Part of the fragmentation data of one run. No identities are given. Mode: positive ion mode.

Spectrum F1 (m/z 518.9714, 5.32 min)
(110.0735, 30)
(124.0801, 39)
(133.0869, 89)
(137.0632, 39)
(144.0749, 100)
(146.0919, 39)
(166.0893, 52)
(177.1114, 80)
(188.1052, 30)
(233.0668, 35)

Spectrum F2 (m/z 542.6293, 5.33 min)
(133.0843, 11)
(144.0764, 8)
(166.0887, 19)
(177.1118, 15)
(188.1012, 10)
(210.1106, 7)
(525.9496, 7)
(540.6227, 45)
(540.9597, 60)
(542.6298, 100)

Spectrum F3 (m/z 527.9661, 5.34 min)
(102.0666, 32)
(124.0801, 23)
(133.0853, 100)
(144.0767, 37)
(166.0884, 26)
(177.1120, 32)
(221.1345, 24)
(481.2613, 20)
(525.9475, 28)
(526.2798, 35)

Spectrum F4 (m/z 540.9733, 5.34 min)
(133.0862, 63)
(144.0765, 65)
(166.0904, 41)
(177.1126, 100)
(218.0955, 35)
(221.1365, 45)
(233.0665, 47)
(240.1082, 33)
(277.0981, 32)
(419.2218, 32)

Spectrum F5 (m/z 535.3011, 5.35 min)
(102.0662, 25)
(133.0850, 85)
(137.0656, 28)
(144.0762, 41)
(166.0895, 56)
(177.1106, 100)
(188.1031, 38)
(189.0426, 24)
(254.1407, 25)
(463.2493, 24)

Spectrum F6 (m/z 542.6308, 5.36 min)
(133.0869, 18)
(144.0759, 16)
(166.0892, 16)
(177.1112, 28)
(210.1140, 10)
(221.1354, 10)
(526.2777, 10)
(540.6236, 42)
(540.9576, 42)
(542.6284, 100)

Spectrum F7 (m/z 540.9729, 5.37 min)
(102.0680, 26)
(124.0797, 31)
(131.0671, 14)
(133.0860, 100)
(144.0763, 36)
(146.0932, 19)
(155.0974, 17)
(166.0878, 30)
(177.1113, 55)
(221.1358, 20)

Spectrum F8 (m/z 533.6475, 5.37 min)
(102.0681, 87)
(120.0803, 13)
(124.0814, 44)
(133.0855, 100)
(144.0776, 37)
(146.0943, 30)
(155.0993, 18)
(177.1105, 90)
(221.1366, 17)
(277.0977, 20)

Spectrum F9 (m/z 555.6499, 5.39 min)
(133.0855, 100)
(144.0777, 23)
(146.0906, 31)
(155.0996, 21)
(161.0648, 17)
(166.0891, 37)
(174.0723, 17)
(177.1121, 68)
(188.0997, 22)
(435.2166, 19)

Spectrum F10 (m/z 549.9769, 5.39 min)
(102.0674, 29)
(124.0783, 19)
(133.0853, 100)
(144.0768, 58)
(146.0915, 29)
(166.0900, 32)
(177.1117, 79)
(196.0863, 26)
(221.1346, 34)
(240.1068, 26)

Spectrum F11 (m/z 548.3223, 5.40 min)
(102.0681, 39)
(124.0797, 41)
(133.0856, 100)
(144.0755, 38)
(166.0899, 28)
(174.0688, 21)
(175.0949, 20)
(177.1114, 83)
(178.1123, 19)
(221.1351, 34)

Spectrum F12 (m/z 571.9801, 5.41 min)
(102.0667, 5)
(133.0861, 15)
(144.0765, 14)
(166.0892, 7)
(177.1120, 11)
(188.1024, 11)
(569.3092, 4)
(569.9753, 29)
(570.3144, 30)
(571.9797, 100)

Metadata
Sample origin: Homo sapiens
Acquired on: maXis
Method: aqueous extract, maXis
Material: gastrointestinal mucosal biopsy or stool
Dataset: Human dataset
Keywords: Human, Gastrointestinal tract
Accession: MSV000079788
